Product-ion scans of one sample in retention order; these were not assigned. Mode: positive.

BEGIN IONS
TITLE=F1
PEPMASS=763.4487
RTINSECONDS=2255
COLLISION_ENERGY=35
745.1848 100
731.1698 63
741.7327 63
719.2990 57
746.7764 38
698.2633 36
740.0955 33
707.6815 30
721.4296 28
755.8593 25
END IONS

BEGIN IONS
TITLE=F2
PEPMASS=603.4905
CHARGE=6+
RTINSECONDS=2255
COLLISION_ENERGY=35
1974.2391 100
675.6373 63
1861.4187 26
581.6274 19
765.8720 10
712.0343 9
584.4047 8
589.9214 8
1983.3914 8
684.2296 8
END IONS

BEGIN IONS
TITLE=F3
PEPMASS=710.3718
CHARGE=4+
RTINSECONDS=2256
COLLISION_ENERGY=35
1909.5940 100
701.6707 96
775.5928 74
697.3620 61
719.1680 57
1928.0348 49
828.4572 41
1877.9426 38
653.0612 29
978.9282 29
END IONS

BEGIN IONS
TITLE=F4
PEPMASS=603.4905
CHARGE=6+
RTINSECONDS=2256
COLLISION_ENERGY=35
675.6775 100
684.5558 26
1923.1622 26
581.8492 18
1925.8567 14
548.0772 14
590.3811 12
729.9529 11
672.3067 11
712.2886 11
END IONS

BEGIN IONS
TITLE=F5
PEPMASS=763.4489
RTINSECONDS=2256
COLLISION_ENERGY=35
731.1743 100
750.7825 54
732.2123 53
738.7744 40
737.5748 39
740.4830 30
719.0496 29
704.5022 25
726.0072 25
618.8523 23
END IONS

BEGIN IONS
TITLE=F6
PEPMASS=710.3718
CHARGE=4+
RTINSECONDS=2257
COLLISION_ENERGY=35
1996.9934 100
697.2687 58
775.6417 40
701.6470 36
719.0865 27
1884.8292 22
653.1376 20
978.8606 19
828.3544 18
822.7202 14
END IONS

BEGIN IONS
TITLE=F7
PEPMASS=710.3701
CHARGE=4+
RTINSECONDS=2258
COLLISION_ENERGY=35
1976.6526 100
775.8230 45
1999.5116 42
978.9287 37
719.2508 35
697.1127 29
1945.3060 27
1986.1410 24
828.3987 20
701.7039 19
END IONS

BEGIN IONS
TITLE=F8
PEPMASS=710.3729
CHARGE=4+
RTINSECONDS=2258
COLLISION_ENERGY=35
775.7087 100
1943.5121 90
697.3791 83
719.0154 80
701.5240 78
828.5276 67
1970.0917 52
809.7469 49
1952.5051 46
1978.8029 40
END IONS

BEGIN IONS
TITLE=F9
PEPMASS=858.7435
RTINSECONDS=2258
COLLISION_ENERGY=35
810.2534 100
805.3134 49
844.3918 43
835.5838 30
841.3066 28
802.6966 24
840.2729 22
838.8616 21
807.1690 20
795.4325 19
END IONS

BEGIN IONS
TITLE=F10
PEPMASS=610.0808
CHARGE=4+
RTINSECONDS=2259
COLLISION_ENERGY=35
634.1735 100
734.1714 29
1987.0573 23
1924.6199 21
577.2692 18
1886.5321 13
586.6088 12
423.2647 12
798.7092 10
578.0038 10
END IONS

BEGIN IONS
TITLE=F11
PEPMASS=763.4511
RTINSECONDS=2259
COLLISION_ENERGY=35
744.3231 100
745.3066 79
750.3192 76
738.0129 57
731.8636 39
629.3637 37
END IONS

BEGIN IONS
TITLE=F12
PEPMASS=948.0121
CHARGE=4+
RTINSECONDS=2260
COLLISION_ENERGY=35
1077.2739 100
812.7200 56
1109.5830 55
1961.8684 24
1996.5238 19
1141.7964 19
1895.9418 18
919.6348 15
1354.6941 12
1078.3351 11
END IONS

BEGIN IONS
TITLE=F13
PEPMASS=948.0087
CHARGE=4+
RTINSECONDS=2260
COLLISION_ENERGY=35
1077.2739 100
1897.2507 66
1109.6044 47
812.6087 33
933.8923 21
1979.1530 15
936.0970 13
1777.2052 12
1226.1477 12
1078.6846 11
END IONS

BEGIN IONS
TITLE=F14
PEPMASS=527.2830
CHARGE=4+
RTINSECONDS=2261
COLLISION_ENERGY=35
645.4576 100
639.6353 20
607.0088 16
1967.5284 13
518.8028 13
659.1754 11
601.5349 9
664.9988 7
484.3430 7
1837.7556 7
END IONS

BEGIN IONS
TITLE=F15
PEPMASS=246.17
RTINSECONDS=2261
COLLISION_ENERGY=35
186.9827 100
84.8725 30
228.2128 2
168.1279 2
229.0891 1
143.9041 1
168.8380 1
204.1498 1
END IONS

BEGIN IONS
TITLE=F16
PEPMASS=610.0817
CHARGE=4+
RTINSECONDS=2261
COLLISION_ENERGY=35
634.1495 100
1982.1737 53
1967.0466 36
734.2164 30
1971.4066 23
577.5970 22
1924.0662 13
586.6683 10
798.6430 9
1970.7758 9
END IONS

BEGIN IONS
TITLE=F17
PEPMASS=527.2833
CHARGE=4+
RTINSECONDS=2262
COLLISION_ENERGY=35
645.3080 100
645.9623 43
639.6238 29
518.7913 25
606.9626 19
745.3010 16
658.9055 15
583.4340 13
640.3694 13
633.6933 12
END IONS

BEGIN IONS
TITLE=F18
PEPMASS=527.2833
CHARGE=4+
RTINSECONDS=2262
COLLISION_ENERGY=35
645.4404 100
639.7731 39
607.1174 14
518.8828 11
484.5056 10
633.7764 9
1991.7819 7
583.3895 7
681.2604 6
545.6849 6
END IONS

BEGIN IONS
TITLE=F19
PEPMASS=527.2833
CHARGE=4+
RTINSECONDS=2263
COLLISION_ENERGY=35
645.4938 100
639.5944 26
519.0015 13
607.2071 12
583.5505 10
601.4431 7
745.1993 7
640.3890 6
681.2383 6
455.7496 6
END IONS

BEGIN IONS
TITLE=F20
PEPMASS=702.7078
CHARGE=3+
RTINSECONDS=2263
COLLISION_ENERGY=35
658.8953 100
691.7310 92
652.9891 80
859.2947 75
691.0019 68
745.2803 65
681.2347 65
607.0487 55
616.0349 51
659.7419 44
END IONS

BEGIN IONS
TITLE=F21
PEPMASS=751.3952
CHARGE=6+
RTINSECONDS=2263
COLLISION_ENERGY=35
1999.6300 100
1808.0706 89
1943.6560 79
771.3598 76
692.0048 73
922.7556 66
578.9653 63
925.3115 55
922.0203 48
1903.6991 42
END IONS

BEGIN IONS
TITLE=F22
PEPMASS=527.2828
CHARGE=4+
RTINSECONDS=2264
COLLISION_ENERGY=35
645.4778 100
639.6066 16
518.8047 13
607.1646 13
665.1981 11
1962.9122 11
484.2947 10
1976.3295 10
658.8464 8
1956.3416 7
END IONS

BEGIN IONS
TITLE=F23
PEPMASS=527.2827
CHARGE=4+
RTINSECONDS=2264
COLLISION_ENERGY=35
645.4172 100
639.5648 25
606.9610 15
484.4130 10
665.0804 9
518.7078 9
1952.6561 8
633.8531 7
640.2595 7
607.7206 7
END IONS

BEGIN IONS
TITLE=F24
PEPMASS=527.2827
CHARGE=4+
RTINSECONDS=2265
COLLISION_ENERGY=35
645.7809 100
645.1480 73
639.6513 38
518.9053 24
607.1773 22
640.2900 20
484.4152 14
583.3541 14
601.0860 9
625.4850 8
END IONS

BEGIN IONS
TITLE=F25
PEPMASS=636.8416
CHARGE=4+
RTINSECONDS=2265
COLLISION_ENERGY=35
731.1088 100
769.1903 58
768.5392 49
676.5140 12
761.4111 10
762.7604 9
818.8281 7
576.6812 7
1918.0300 7
732.0422 7
END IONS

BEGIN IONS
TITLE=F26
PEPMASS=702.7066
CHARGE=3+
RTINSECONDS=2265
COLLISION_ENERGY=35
691.7990 100
691.0182 87
652.9074 85
659.4109 80
1975.3639 76
1927.3347 76
658.8018 70
681.1053 69
601.4693 60
817.8720 56
END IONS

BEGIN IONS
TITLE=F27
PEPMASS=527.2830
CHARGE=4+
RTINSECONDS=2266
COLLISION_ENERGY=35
645.4352 100
639.6577 27
606.9385 10
518.8892 10
601.5382 9
745.2503 7
659.0699 7
484.3267 6
583.3732 6
665.1194 5
END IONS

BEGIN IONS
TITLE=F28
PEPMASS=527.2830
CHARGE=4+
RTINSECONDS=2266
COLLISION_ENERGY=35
645.5668 100
639.8005 33
607.1215 16
484.4061 12
519.0072 10
583.4116 7
745.2815 7
665.1076 5
658.9073 5
681.1081 5
END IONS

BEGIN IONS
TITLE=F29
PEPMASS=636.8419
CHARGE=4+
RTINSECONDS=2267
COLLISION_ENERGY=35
731.1452 100
769.0673 71
768.4377 34
713.7579 14
546.2718 13
676.0897 12
578.7319 7
964.1028 7
1955.1506 6
588.9305 6
END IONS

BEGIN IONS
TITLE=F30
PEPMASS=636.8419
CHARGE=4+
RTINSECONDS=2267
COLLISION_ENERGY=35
731.0568 100
768.7964 86
1997.5872 13
595.8742 11
576.7119 10
625.7449 10
714.3777 10
676.0970 9
608.8570 8
578.5663 8
END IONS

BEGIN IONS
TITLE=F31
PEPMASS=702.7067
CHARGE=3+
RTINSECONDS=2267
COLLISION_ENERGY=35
659.1152 100
691.3079 85
653.0959 76
859.1870 58
681.2011 51
745.1861 47
1956.6718 39
958.7806 36
753.5876 33
923.2134 32
END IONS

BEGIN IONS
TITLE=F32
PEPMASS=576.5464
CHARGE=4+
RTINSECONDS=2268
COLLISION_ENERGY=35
548.6902 100
698.6635 41
1998.4449 37
731.0381 26
1999.7682 15
1873.3053 9
713.8599 8
693.7747 7
637.8017 6
636.2428 6
END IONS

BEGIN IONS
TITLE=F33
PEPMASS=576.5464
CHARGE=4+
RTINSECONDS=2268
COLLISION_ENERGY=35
548.5950 100
698.7936 37
731.0925 29
546.2695 14
631.7478 12
535.4246 9
674.7158 8
680.8867 8
531.1523 8
544.1523 7
END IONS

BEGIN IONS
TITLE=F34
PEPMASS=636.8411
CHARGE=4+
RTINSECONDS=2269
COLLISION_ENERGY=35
768.6905 100
730.9637 81
769.4439 32
731.5755 32
1934.4075 30
676.2299 12
713.5844 10
714.2686 10
818.6345 9
588.7993 8
END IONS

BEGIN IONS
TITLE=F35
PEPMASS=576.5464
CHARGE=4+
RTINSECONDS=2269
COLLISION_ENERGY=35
548.7499 100
698.7405 35
731.1260 31
1976.7756 12
546.2248 10
1968.9164 8
670.0108 7
674.8433 6
502.8447 6
693.6039 6
END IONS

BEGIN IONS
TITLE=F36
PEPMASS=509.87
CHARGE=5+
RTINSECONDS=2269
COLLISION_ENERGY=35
576.9702 100
548.7375 26
609.1136 21
469.8256 19
636.1490 19
474.1965 14
731.2462 13
572.5964 9
668.9655 8
500.6492 8
END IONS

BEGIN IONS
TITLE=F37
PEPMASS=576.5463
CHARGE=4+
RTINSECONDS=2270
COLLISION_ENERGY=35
548.6325 100
698.7629 38
730.9702 21
731.5793 13
546.3557 11
668.7209 8
643.9030 8
531.3027 8
713.6144 8
528.4950 7
END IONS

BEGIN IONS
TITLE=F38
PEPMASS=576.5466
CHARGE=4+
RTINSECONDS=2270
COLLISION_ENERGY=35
548.6791 100
731.1716 33
698.7833 32
680.7246 9
693.6020 8
531.0594 7
546.1973 7
643.4469 6
956.7054 6
675.8937 6
END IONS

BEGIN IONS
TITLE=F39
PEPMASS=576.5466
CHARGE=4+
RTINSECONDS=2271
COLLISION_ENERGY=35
548.5853 100
698.6865 42
730.8794 21
731.5120 12
674.9760 9
714.1587 9
546.2480 7
635.8858 7
643.6601 7
535.5276 6
END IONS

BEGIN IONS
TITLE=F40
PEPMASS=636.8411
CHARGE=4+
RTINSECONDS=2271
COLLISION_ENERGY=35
768.8151 100
731.1811 87
769.5901 19
713.6361 14
675.7639 11
707.9406 8
596.2214 7
546.4495 7
963.9760 6
595.5840 6
END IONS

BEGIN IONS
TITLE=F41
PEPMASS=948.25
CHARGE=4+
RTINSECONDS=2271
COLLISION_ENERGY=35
1077.1611 100
1970.7533 93
1109.5880 41
812.3967 26
1141.9658 21
1354.7042 20
813.0037 20
1859.3046 19
1989.5099 17
919.1412 15
END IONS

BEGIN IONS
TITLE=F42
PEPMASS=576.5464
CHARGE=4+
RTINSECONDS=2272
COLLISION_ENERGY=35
548.7158 100
698.6237 24
731.0042 23
546.3165 12
731.6714 9
713.7781 8
699.3513 7
1971.3973 7
675.9113 7
531.1896 6
END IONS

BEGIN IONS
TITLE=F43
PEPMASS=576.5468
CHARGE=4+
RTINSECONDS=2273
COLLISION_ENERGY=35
548.6486 100
731.1296 33
698.6401 31
546.1776 14
530.9626 10
713.6926 10
680.5562 7
674.9805 7
818.6569 7
675.9271 7
END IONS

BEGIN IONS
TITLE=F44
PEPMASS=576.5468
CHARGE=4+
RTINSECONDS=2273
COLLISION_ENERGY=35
548.7855 100
698.6224 27
731.0553 23
546.2613 14
699.3069 12
680.7167 10
675.8411 9
731.8455 9
524.2752 8
643.2098 7
END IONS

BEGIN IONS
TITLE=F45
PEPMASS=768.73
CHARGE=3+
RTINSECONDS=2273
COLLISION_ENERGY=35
707.6708 100
713.6392 92
956.2715 56
731.1008 50
1020.2438 45
714.3174 44
680.6699 40
676.1196 29
818.7900 24
1012.0129 20
END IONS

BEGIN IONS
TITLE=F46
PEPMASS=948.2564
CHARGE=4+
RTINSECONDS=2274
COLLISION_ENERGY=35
1077.2146 100
1973.8317 74
1946.2189 65
1886.9635 57
812.6531 55
1109.6105 47
1957.1356 44
1142.1583 36
1998.4651 32
1937.2184 31
END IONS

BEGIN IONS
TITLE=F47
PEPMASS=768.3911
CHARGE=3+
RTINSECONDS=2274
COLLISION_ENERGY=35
713.6373 100
731.1408 55
956.7292 47
707.7983 46
680.7318 40
1020.3611 37
1887.3993 24
714.2630 23
704.1855 21
955.9981 19
END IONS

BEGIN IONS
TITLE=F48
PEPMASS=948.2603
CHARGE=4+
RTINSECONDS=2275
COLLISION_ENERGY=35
1109.9198 100
1077.4609 73
812.6917 68
1950.8069 63
1987.5216 57
1967.5311 46
1965.2997 33
919.6577 32
1109.2992 29
1142.4156 24
END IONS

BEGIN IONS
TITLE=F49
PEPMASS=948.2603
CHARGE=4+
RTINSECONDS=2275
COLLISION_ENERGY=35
1077.2859 100
1109.6356 47
812.6129 29
1142.2800 21
919.4844 19
1174.4373 15
832.5983 15
561.4041 15
1973.2719 11
1354.5813 10
END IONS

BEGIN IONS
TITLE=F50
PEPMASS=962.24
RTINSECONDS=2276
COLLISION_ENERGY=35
929.0494 100
864.0486 90
919.1259 47
940.1606 45
862.6302 37
901.4680 28
887.2283 28
880.7310 25
815.2490 22
835.0475 22
END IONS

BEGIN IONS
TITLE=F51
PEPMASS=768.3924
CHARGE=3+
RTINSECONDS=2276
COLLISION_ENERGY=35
1982.9739 100
713.5623 74
707.6553 54
680.6042 38
1988.6859 34
1020.3398 33
1908.8998 31
1991.8988 18
895.4692 17
956.2139 17
END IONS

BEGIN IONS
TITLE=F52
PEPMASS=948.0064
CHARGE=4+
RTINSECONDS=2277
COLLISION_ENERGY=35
1077.2550 100
1109.6389 49
812.7424 45
919.7740 19
1142.0476 17
1772.8290 17
928.7993 16
1955.4993 16
1225.8035 12
832.4400 8
END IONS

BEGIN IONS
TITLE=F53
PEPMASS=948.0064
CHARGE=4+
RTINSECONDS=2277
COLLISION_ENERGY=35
1077.3174 100
1109.7148 50
1964.7667 47
812.7816 38
1141.9630 27
1110.4031 10
1354.7572 10
928.6485 9
1355.9152 9
1174.4316 9
END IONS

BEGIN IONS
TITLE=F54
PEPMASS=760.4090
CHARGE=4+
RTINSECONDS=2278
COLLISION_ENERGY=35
919.2121 100
714.5319 20
1966.1594 13
689.6747 12
1996.2096 10
952.1168 9
792.5186 7
853.6545 7
920.3975 7
1962.5676 7
END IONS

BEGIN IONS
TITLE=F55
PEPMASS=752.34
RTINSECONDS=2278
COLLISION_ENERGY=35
578.9847 100
725.3865 62
574.4977 56
739.7949 51
730.9373 46
738.8810 40
714.5865 38
729.8415 37
692.9599 34
590.8541 33
END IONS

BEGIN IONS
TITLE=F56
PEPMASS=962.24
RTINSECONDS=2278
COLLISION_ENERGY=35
934.3535 100
944.8985 91
935.4008 87
912.5186 58
907.8675 40
937.5279 38
904.4949 37
947.8372 36
909.0005 36
918.1000 33
END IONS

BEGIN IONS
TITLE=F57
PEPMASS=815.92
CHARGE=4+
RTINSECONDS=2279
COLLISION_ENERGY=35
958.8118 100
1939.2117 100
778.5565 89
920.6542 19
1020.0463 18
1765.9592 12
761.2641 11
1043.9984 10
765.1481 10
773.7853 9
END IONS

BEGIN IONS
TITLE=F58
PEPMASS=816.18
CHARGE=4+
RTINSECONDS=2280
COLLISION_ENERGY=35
958.7940 100
778.6826 68
1924.3528 19
1044.2439 16
1983.6923 15
1968.1935 14
1020.3480 14
1043.5588 13
783.4733 12
1037.8773 11
END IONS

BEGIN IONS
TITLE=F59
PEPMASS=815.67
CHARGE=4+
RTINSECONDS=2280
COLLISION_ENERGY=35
958.5682 100
1968.1643 48
778.4672 39
1949.9719 20
1969.2191 19
952.7204 18
760.8354 16
1977.4895 16
1043.7013 14
1853.4415 13
END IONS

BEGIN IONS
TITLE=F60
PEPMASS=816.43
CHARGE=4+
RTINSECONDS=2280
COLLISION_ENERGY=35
958.9380 100
778.7186 61
1044.0465 23
920.8530 15
1956.7483 14
760.9715 12
1020.2546 12
1869.0242 7
1987.5222 7
1014.4407 7
END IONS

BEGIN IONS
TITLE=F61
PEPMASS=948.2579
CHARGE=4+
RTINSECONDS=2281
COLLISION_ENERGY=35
1077.3599 100
1110.0621 56
1997.6315 40
812.7120 30
1142.4709 23
1109.3330 20
919.6677 17
1078.2065 16
832.6465 14
1927.4421 14
END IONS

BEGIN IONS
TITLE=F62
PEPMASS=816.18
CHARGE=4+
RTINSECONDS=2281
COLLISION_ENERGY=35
958.8586 100
778.6808 48
1043.9072 16
1020.2454 13
761.0183 11
774.3047 9
783.1351 8
920.5139 7
921.1194 7
871.6876 6
END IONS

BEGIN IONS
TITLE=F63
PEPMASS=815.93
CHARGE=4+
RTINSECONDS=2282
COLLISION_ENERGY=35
958.7322 100
778.5272 57
1043.9075 34
1997.8850 19
920.7209 19
760.9426 12
1922.8162 12
1020.0601 12
774.1552 8
783.1563 8
END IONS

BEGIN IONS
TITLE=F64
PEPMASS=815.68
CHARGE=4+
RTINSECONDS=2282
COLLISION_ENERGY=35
958.6364 100
778.5580 43
1948.7449 24
1043.7683 21
920.6756 14
760.7536 11
804.1035 8
774.3076 8
874.3153 8
1990.7152 7
END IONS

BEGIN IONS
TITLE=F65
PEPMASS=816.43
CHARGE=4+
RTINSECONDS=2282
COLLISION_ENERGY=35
958.9587 100
778.7424 53
761.0129 10
1020.1968 9
920.8814 8
1043.7937 8
1044.4167 8
719.4681 6
1014.1943 6
768.9451 6
END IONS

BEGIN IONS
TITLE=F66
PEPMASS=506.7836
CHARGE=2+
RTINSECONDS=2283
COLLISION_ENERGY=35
897.5095 100
701.5007 68
449.2995 40
898.5530 27
312.2139 15
498.0722 14
702.6580 9
399.7267 7
449.9074 6
654.5917 5
END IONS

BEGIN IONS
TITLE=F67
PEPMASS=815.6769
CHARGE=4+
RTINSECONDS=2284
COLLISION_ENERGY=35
958.6505 100
778.5377 47
1946.5468 18
760.7826 17
1043.7889 16
1974.1726 15
1987.5172 14
1020.1877 12
920.7664 11
1962.0354 10
END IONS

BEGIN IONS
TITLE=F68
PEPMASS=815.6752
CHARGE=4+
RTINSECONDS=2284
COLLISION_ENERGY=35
958.8418 100
778.6664 48
1987.4340 17
1020.5419 15
1043.8082 12
920.9350 12
760.9470 11
1038.0159 9
783.2733 8
1014.5015 6
END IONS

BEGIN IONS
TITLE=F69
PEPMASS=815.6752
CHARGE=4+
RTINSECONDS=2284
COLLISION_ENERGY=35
958.9060 100
778.7199 62
1044.0889 18
1945.1210 11
760.9006 11
920.7509 10
783.3489 10
1014.3328 9
774.3934 7
768.8731 6
END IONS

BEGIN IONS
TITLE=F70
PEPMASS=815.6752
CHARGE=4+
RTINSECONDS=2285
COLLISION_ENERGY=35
1971.6165 100
958.5798 97
778.5183 71
1883.4349 53
1987.4894 47
1920.0997 28
760.7557 16
859.5261 13
788.7222 13
785.0948 12
END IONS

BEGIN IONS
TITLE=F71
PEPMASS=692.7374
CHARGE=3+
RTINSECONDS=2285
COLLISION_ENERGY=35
645.6989 100
1853.1200 5
919.3376 4
647.4196 3
1984.6244 3
639.6786 2
1951.1321 2
773.5294 2
640.3217 2
678.4431 2
END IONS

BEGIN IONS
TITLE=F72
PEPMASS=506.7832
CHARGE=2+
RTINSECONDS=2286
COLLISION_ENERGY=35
897.5529 100
701.4474 69
449.4046 51
898.6678 27
497.8535 20
312.2654 19
702.4814 15
399.8315 6
565.2398 6
411.1619 4
END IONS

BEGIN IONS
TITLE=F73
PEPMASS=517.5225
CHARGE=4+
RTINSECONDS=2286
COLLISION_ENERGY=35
1951.3368 100
549.0036 99
614.1300 52
613.3752 48
448.9908 31
477.6861 25
447.1449 24
508.9181 24
1996.4716 23
670.1687 23
END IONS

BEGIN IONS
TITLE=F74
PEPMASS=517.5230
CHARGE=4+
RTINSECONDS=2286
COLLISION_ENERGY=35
549.0379 100
613.4619 68
477.9189 33
449.0114 26
670.1281 25
614.1194 25
508.9015 23
604.5652 20
447.0464 17
729.4669 17
END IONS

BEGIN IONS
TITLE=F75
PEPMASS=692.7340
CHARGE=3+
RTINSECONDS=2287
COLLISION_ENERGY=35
645.7599 100
919.7686 3
646.6451 2
1801.8969 2
814.4590 2
639.5320 2
919.1236 2
779.2432 2
967.9662 2
1999.9138 2
END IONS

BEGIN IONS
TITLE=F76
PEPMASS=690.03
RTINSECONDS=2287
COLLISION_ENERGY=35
448.9331 100
577.7549 65
440.1911 43
521.4813 43
676.2455 39
529.9357 38
472.2151 36
520.6016 33
651.3419 33
614.2941 32
END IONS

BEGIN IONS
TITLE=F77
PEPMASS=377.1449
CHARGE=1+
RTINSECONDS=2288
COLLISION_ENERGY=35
243.0650 100
359.2928 20
334.3121 1
172.1503 1
341.3143 1
244.1520 1
END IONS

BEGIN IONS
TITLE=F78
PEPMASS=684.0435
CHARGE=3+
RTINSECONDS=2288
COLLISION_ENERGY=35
672.2330 100
768.7307 41
847.5666 31
584.6043 26
674.6441 17
1946.1985 16
1893.0978 13
1883.5968 11
668.5007 11
848.2388 10
END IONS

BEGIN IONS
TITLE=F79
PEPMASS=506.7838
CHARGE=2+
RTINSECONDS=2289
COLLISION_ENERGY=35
897.5406 100
701.5026 75
449.2581 40
497.7410 17
312.2347 16
898.6855 13
702.5926 9
197.1573 8
435.4983 6
399.8185 5
END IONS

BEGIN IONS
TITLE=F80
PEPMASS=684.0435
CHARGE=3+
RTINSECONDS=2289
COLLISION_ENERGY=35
672.6384 100
768.6439 42
672.0305 28
847.7849 21
584.6611 20
1998.5348 17
666.7687 15
819.1048 12
667.4728 12
1948.8925 8
END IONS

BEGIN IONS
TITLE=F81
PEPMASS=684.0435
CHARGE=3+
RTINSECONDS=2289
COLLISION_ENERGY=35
672.4078 100
768.7020 41
584.5986 25
847.7686 25
667.2750 14
819.2254 9
666.3674 8
674.3572 7
668.2994 6
904.3381 5
END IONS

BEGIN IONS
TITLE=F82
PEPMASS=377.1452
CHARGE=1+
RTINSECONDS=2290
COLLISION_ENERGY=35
243.0706 100
359.1642 23
172.1496 1
244.0320 1
341.0487 1
285.0757 1
END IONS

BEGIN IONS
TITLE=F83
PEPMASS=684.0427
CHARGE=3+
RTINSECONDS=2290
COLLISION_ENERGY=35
672.2982 100
768.6129 35
1964.8312 22
848.0826 22
1973.4939 22
585.0076 19
584.3785 18
819.1309 14
667.3159 14
847.4158 13
END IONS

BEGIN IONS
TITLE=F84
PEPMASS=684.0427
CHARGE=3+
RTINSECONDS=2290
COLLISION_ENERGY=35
672.3546 100
768.7274 48
584.6044 28
847.8124 21
667.3565 18
674.7350 10
668.4210 9
819.1793 9
666.3669 9
1981.7943 7
END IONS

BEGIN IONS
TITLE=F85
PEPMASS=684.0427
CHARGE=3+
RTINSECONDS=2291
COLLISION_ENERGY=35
672.4691 100
768.7029 46
584.6777 23
847.8299 22
674.6380 14
667.4064 13
819.2755 9
666.5344 8
769.5918 8
668.3288 8
END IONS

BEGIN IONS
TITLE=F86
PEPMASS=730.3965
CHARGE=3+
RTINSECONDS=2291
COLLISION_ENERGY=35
1971.2611 100
965.3090 50
892.2310 26
965.9941 25
786.5098 20
835.6928 19
795.0123 17
900.8704 16
1961.0675 16
502.4680 16
END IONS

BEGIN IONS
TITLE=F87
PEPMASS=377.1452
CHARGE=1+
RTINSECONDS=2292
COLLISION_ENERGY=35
243.0273 100
359.1749 26
334.1804 2
200.0628 1
END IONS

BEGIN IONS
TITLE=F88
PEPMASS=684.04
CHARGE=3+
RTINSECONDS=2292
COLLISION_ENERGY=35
672.2739 100
768.6648 40
584.5989 30
847.6532 29
667.3787 15
1990.2386 13
674.4318 10
819.0307 9
904.2834 8
870.5838 7
END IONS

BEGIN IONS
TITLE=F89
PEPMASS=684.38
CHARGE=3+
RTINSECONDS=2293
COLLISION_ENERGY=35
672.3875 100
768.7838 38
584.5613 23
847.7770 19
667.3896 11
674.5898 10
740.3528 8
668.4988 7
640.2281 6
819.2381 6
END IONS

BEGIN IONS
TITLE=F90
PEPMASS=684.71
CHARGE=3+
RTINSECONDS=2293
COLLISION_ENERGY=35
672.3853 100
1931.4247 79
768.7225 32
1966.8590 20
667.3414 15
673.2982 13
819.2657 13
584.7426 13
848.1811 11
674.3968 10
END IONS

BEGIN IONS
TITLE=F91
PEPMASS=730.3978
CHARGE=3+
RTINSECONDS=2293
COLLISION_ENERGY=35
965.2643 100
785.9585 63
1906.9572 60
1933.6776 57
1022.5400 56
844.6794 51
794.5349 35
601.5864 32
900.9169 31
502.3988 31
END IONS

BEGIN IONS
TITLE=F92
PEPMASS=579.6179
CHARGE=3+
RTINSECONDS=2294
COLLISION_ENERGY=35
794.5899 100
737.9800 14
762.0644 6
530.1030 4
702.4799 3
638.0197 2
795.5312 2
785.5595 2
687.4113 1
780.4970 1
END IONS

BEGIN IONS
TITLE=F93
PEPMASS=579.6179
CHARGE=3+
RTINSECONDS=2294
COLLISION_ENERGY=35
794.6934 100
738.0670 15
795.5524 5
530.1261 3
638.0435 3
761.9041 3
762.5938 2
492.5131 2
703.1647 2
785.5067 1
END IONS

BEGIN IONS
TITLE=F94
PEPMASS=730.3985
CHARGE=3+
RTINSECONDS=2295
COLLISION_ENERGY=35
965.2679 100
901.2007 35
816.1262 32
1022.1145 25
844.8591 24
835.7723 24
795.1293 22
502.2642 22
672.3981 20
1022.8723 20
END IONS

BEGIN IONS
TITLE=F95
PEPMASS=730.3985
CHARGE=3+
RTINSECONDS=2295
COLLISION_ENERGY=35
1889.5950 100
965.2788 99
1977.0153 81
1022.4224 66
901.1294 59
1984.5270 56
1941.9236 44
1922.4113 41
708.0526 40
835.9425 37
END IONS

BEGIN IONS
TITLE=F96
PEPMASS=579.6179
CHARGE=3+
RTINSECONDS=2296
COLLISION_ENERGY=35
795.1674 100
794.4250 89
738.1500 23
762.1113 9
530.2265 7
702.6791 5
796.0703 5
739.0922 4
785.4860 3
520.5710 2
END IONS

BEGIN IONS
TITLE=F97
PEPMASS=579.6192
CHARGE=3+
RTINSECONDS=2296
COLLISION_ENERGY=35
794.4659 100
795.0812 74
738.1455 30
762.1371 7
529.8466 3
722.2589 3
492.4725 2
637.7238 2
703.1036 2
702.3554 2
END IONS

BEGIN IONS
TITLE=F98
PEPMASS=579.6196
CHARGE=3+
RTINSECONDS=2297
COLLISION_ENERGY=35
794.6138 100
737.9223 13
738.6087 5
762.0911 4
530.0580 3
637.9393 2
702.6984 2
687.9527 2
795.8054 2
564.0375 2
END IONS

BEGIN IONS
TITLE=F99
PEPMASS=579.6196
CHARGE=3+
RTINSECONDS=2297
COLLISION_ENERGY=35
794.6904 100
795.5152 16
738.1169 14
762.1998 6
530.2215 4
739.0294 3
492.4699 2
785.7662 1
638.1491 1
780.4257 1
END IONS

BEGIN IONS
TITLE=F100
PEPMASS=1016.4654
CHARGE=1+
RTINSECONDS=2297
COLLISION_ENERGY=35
772.4890 100
866.6271 88
883.3859 85
767.4697 73
869.5983 72
923.4076 64
866.0198 55
998.6425 51
556.2604 33
988.1108 27
END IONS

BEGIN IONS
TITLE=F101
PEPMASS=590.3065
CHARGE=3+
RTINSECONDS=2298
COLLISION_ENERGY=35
550.9698 100
669.4005 73
570.3321 32
536.8101 24
670.3813 24
542.0883 20
537.4580 18
810.9340 17
578.0062 16
528.4274 14
END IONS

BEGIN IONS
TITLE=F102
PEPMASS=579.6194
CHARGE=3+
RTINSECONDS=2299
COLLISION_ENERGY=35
794.5819 100
737.9020 12
738.5378 5
761.8494 5
637.8713 3
530.0063 3
702.3181 3
785.5814 2
762.5095 2
688.5023 2
END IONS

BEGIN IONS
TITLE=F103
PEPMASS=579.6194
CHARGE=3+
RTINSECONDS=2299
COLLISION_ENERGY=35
794.4412 100
795.1066 70
738.1078 20
530.2058 5
739.0611 3
702.5440 3
761.9238 3
638.2806 2
762.6347 2
786.0602 2
END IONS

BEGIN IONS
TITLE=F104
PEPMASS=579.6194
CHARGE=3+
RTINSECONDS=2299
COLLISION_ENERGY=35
794.7217 100
795.6268 15
738.1897 14
530.2330 6
762.2719 4
739.0938 2
537.8186 2
702.3257 2
492.5413 2
637.8105 1
END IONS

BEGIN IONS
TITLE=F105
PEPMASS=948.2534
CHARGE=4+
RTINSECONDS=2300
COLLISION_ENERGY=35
1077.2974 100
1109.6410 51
812.8060 50
1142.2607 32
1354.9386 17
919.5032 16
832.3110 15
914.8126 11
1225.3867 11
561.4074 9
END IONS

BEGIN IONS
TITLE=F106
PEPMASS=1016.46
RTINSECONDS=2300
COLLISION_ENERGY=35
923.4480 100
883.4407 83
772.4249 74
998.5391 74
866.5115 52
865.6877 37
999.6606 37
869.5472 31
858.1570 29
917.6342 28
END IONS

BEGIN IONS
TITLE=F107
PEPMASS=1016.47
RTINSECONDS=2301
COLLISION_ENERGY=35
923.2949 100
772.4706 71
866.5480 66
883.4521 65
999.2482 48
767.4799 41
869.3054 38
556.2528 31
865.6438 30
924.1019 28
END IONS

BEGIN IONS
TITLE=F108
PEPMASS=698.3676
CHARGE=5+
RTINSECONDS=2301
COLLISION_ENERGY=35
567.4334 100
680.4603 97
549.3906 72
729.7441 66
675.6750 64
1964.6829 60
850.3077 48
679.4716 47
686.8116 42
914.8103 41
END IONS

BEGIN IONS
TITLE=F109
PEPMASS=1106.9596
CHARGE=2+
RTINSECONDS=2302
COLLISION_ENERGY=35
1042.5862 100
786.2445 99
1989.8656 77
1983.1101 76
1783.5870 70
1944.3278 62
1068.4807 45
1296.5851 42
1409.6877 36
1197.6779 36
END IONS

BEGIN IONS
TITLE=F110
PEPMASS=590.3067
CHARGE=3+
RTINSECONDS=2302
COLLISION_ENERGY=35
550.6546 100
669.3771 50
551.3497 48
536.8580 33
570.4323 23
581.6361 22
638.4446 22
1745.4026 20
658.1823 19
645.7447 19
END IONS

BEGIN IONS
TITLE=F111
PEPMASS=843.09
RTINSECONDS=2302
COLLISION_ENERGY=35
827.1612 100
696.4631 97
809.0251 88
805.7540 73
823.6976 70
824.6128 69
788.3831 56
774.2686 54
678.4415 52
831.5311 51
END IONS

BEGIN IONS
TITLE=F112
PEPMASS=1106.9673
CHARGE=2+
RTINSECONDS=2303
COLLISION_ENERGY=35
1890.6703 100
1042.6633 39
786.1895 23
1069.7590 21
1197.4113 20
1989.0417 20
917.1974 17
1976.0217 15
1068.4475 12
1409.6300 10
END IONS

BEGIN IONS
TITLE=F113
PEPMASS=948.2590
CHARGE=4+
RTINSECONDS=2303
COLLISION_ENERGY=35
1972.8290 100
1077.2661 95
1109.5593 42
813.1756 38
1997.1096 27
812.4356 19
919.2207 19
1141.9091 18
1999.8573 16
1110.2804 15
END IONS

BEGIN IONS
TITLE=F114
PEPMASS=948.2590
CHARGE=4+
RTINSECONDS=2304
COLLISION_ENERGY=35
1077.2957 100
1949.7609 87
1831.1184 61
1109.5754 50
812.6989 37
1962.9496 26
1142.1005 20
1990.4534 19
1354.9153 13
1871.7463 12
END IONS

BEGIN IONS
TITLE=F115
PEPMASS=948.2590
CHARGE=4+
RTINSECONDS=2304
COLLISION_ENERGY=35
1989.1115 100
1077.1233 56
1109.5715 36
1998.4296 22
1969.0052 21
1984.0315 19
812.8138 17
1944.8772 17
1862.0575 16
1953.6859 13
END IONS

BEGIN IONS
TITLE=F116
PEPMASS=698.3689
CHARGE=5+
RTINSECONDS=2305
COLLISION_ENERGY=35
567.3177 100
1973.2667 97
925.2256 84
812.1605 73
680.5117 68
814.2819 66
673.9202 57
982.3419 57
597.5322 54
948.6964 54
END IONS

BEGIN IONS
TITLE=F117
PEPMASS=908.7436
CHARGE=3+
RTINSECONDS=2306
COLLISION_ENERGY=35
809.6926 100
845.1331 87
744.1515 86
1296.5665 57
1297.3685 55
1107.3799 49
1240.6436 47
1238.3733 46
1239.8225 33
1036.4277 29
END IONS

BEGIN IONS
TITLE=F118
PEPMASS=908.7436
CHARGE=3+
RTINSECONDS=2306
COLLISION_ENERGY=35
809.6365 100
743.9532 92
844.9294 75
1296.5641 64
1240.0273 62
1963.8422 54
1238.4858 47
1107.4017 44
1861.7728 35
1036.3459 28
END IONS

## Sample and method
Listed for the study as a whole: food metagenome, blank sample
Mass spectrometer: LTQ-FT (Thermo Fisher Scientific)
Sample: food: Pork sausage Vienna; organism: food metagenome
Study: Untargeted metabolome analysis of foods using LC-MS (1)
